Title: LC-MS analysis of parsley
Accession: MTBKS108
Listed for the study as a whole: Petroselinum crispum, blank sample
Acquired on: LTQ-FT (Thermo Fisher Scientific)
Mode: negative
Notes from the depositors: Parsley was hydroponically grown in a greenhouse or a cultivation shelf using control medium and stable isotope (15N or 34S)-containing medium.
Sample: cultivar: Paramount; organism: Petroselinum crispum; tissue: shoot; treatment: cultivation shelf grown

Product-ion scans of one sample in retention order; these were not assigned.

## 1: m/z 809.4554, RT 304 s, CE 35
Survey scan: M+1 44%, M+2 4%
531.3159:8 559.4383:13 628.7685:8 663.8723:7 716.5344:8 719.1011:6 762.3642:4 762.9919:100 774.0078:7 788.2758:5

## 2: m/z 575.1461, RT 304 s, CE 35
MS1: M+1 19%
428.9085:16 440.1746:6 487.2006:4 491.0002:7 528.8329:100 529.9620:22 531.0128:91 531.8549:5 543.1297:8 546.6269:16 556.6218:39 557.8536:15

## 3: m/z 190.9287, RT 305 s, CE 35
146.8487:100

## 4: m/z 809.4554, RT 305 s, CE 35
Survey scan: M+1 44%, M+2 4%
440.0357:26 664.4313:29 746.7864:13 763.9162:100 766.4333:17 793.1461:38

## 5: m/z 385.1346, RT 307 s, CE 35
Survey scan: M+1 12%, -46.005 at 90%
339.1216:100

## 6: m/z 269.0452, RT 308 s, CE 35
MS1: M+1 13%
148.9123:10 200.9643:7 223.0870:100 225.0590:29

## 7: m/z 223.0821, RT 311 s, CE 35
163.0078:100 179.0757:5

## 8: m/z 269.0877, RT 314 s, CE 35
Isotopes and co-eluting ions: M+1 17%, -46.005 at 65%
149.0691:4 201.1104:6 223.0477:100 225.0402:24 226.0411:6 227.0074:4

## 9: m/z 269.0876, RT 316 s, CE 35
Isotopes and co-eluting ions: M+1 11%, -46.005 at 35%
149.0716:5 201.1721:4 223.0746:100 225.0127:23 251.0170:7

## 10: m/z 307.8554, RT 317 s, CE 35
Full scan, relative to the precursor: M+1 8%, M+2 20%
217.8323:4 263.2471:7 263.9348:100

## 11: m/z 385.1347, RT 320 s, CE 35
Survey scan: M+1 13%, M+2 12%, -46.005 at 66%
339.1743:100

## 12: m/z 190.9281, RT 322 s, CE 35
146.9458:100

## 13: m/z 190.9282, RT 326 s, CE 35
146.9196:100

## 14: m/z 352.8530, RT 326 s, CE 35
190.9524:6 218.9489:9 221.1701:11 262.8277:100 264.8856:11 307.0361:36 308.3029:9 309.0627:4

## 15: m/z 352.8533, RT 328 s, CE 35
190.8714:5 218.9176:4 221.1145:5 262.8632:100 264.9123:9 307.0470:27 308.3054:8 309.0274:7

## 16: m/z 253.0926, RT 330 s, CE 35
88.9953:4 160.8667:6 163.1172:5 207.0336:100 208.8325:18 234.8962:12

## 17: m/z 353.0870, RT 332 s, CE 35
191.0211:8 221.1066:10 262.8446:100 264.8861:15 307.0844:35 308.9147:10

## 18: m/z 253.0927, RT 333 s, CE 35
206.8677:100 208.9309:17 225.2366:4 235.1038:7

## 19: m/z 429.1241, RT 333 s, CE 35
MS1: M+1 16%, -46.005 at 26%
383.1998:100 384.9035:5 405.3167:6 410.8972:5

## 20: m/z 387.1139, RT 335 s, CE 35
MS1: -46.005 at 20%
341.0358:100 368.9663:9

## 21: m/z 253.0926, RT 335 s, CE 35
106.9870:5 118.8366:6 206.9524:100 208.8622:32 225.0093:4 234.9080:5

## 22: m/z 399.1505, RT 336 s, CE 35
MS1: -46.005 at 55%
309.0684:4 324.8987:11 327.0313:6 353.2570:100 357.1672:6

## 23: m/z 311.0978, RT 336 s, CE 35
175.1059:6 182.8379:9 223.0818:8 243.1514:6 265.1547:100 293.1521:32 294.9250:6

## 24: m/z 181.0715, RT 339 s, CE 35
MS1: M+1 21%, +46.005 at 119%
84.9749:4 88.9368:25 100.9841:42 113.0026:11 118.9326:36 130.8974:19 136.9372:9 142.9534:9 148.9179:10 161.0654:7 163.0355:100

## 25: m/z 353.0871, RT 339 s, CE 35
190.9809:10 218.9472:6 221.1907:9 262.8265:100 264.8915:10 307.0593:51 308.9695:8

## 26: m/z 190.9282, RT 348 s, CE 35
146.9324:100

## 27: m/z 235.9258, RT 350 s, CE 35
145.9093:100

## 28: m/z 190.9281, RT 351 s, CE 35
146.9302:100

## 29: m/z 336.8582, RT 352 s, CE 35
147.0761:15 190.9219:100 262.7302:10 277.1519:5 290.8441:28 292.8019:97 318.8238:5

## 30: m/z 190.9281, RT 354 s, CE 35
146.8540:100
